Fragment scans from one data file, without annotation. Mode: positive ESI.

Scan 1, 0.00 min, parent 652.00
244.0122; 49 | 381.1528; 2 | 409.1736; 12 | 440.0985; 100

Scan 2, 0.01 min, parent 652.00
244.0398; 49 | 381.1745; 2 | 409.1739; 13 | 440.1180; 100

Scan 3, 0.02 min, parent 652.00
244.0338; 49 | 381.1906; 3 | 409.1807; 12 | 440.1205; 100

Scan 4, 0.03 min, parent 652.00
244.0294; 48 | 381.1925; 2 | 409.1565; 12 | 440.1273; 100

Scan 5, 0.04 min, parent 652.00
244.0146; 52 | 381.1425; 2 | 409.1380; 13 | 440.0835; 100

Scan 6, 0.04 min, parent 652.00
244.0311; 49 | 381.1980; 2 | 409.1629; 12 | 440.1041; 100 | 634.1542; 2

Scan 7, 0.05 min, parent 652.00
244.0140; 50 | 381.1481; 2 | 409.1591; 13 | 440.1086; 100

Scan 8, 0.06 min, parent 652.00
244.0164; 50 | 381.1898; 2 | 409.1524; 12 | 440.1069; 100

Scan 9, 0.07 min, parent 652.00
244.0340; 50 | 381.1884; 2 | 409.1806; 12 | 440.1215; 100

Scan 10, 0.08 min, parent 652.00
244.0239; 49 | 381.1769; 2 | 409.1446; 13 | 440.0948; 100

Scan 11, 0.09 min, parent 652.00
244.0222; 48 | 381.1775; 2 | 409.1453; 12 | 440.1082; 100

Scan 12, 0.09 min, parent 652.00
244.0167; 49 | 381.1757; 3 | 409.1627; 12 | 440.0993; 100

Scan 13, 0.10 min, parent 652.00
244.0266; 50 | 381.2124; 3 | 409.1732; 12 | 440.1267; 100

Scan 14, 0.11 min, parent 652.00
244.0286; 49 | 381.1784; 2 | 409.1635; 13 | 440.1079; 100

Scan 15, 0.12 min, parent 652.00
244.0256; 51 | 381.1907; 3 | 409.1620; 13 | 440.1084; 100

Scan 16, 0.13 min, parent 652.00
244.0405; 51 | 381.1627; 2 | 409.1738; 13 | 440.1169; 100 | 634.1335; 2

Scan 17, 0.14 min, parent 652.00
244.0309; 49 | 381.1767; 2 | 409.1689; 13 | 440.1155; 100

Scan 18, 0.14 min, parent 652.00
244.0373; 50 | 381.2029; 2 | 409.1705; 12 | 440.1258; 100

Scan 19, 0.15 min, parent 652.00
244.0248; 49 | 381.1859; 2 | 409.1605; 12 | 440.1110; 100

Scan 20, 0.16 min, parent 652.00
244.0416; 48 | 381.1749; 2 | 409.1885; 12 | 440.1154; 100

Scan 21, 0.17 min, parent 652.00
244.0311; 51 | 381.1613; 3 | 409.1677; 12 | 440.1210; 100

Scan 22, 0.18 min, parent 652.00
244.0290; 49 | 381.1729; 2 | 409.1768; 12 | 440.1162; 100

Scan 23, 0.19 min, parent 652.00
244.0066; 49 | 381.1808; 2 | 409.1554; 13 | 440.0982; 100

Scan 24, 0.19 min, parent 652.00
244.0348; 50 | 381.1719; 2 | 409.1561; 13 | 440.1124; 100

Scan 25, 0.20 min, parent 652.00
244.0484; 52 | 381.1864; 3 | 409.1799; 13 | 440.1233; 100 | 440.7512; 4

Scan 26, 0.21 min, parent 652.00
244.0285; 51 | 381.1920; 3 | 409.1786; 12 | 440.1165; 100

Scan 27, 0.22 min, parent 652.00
244.0220; 50 | 381.1632; 2 | 409.1649; 13 | 440.0995; 100

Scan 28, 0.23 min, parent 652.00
244.0474; 49 | 381.1687; 2 | 409.1866; 12 | 440.1278; 100

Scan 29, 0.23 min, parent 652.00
244.0468; 49 | 381.1970; 2 | 409.1470; 12 | 440.1233; 100

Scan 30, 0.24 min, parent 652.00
244.0329; 50 | 381.2004; 2 | 409.1847; 12 | 440.1132; 100

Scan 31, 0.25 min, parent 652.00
244.0214; 50 | 381.2018; 3 | 409.1725; 12 | 440.1117; 100

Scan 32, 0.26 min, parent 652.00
244.0342; 50 | 381.1964; 2 | 409.1663; 13 | 440.1417; 100

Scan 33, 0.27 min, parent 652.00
244.0199; 49 | 381.1778; 2 | 409.1734; 12 | 440.1186; 100

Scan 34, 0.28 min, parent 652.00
244.0136; 51 | 381.1739; 2 | 409.1679; 13 | 440.1034; 100

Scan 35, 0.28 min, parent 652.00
244.0380; 48 | 381.1959; 2 | 409.1978; 12 | 440.1260; 100

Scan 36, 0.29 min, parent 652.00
244.0334; 49 | 381.1873; 2 | 409.1882; 12 | 440.1287; 100

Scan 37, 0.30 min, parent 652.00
244.0464; 49 | 381.1953; 2 | 409.1939; 12 | 440.1448; 100

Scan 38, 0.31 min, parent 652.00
244.0496; 50 | 381.1904; 2 | 409.1827; 12 | 440.1414; 100

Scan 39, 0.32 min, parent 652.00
244.0312; 49 | 381.1696; 2 | 409.1581; 12 | 440.1184; 100

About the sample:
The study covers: Serratia, Stenotrophomonas, Pantoea, Xenorhabdus
Acquired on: LTQ Velos
Study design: Bacteria isolated from the guts of cycad-feeding insects were profiled for siderophores, including desferrioxamines. Metabolites were collected as pooled HPLC peaks from cultures grown with and without ferric iron, and molecular networking compared Serratia, Pantoea and Stenotrophomonas.
Material: bacterial culture extract
Data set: desferrioxamine of bacteria from insects feed in cycads
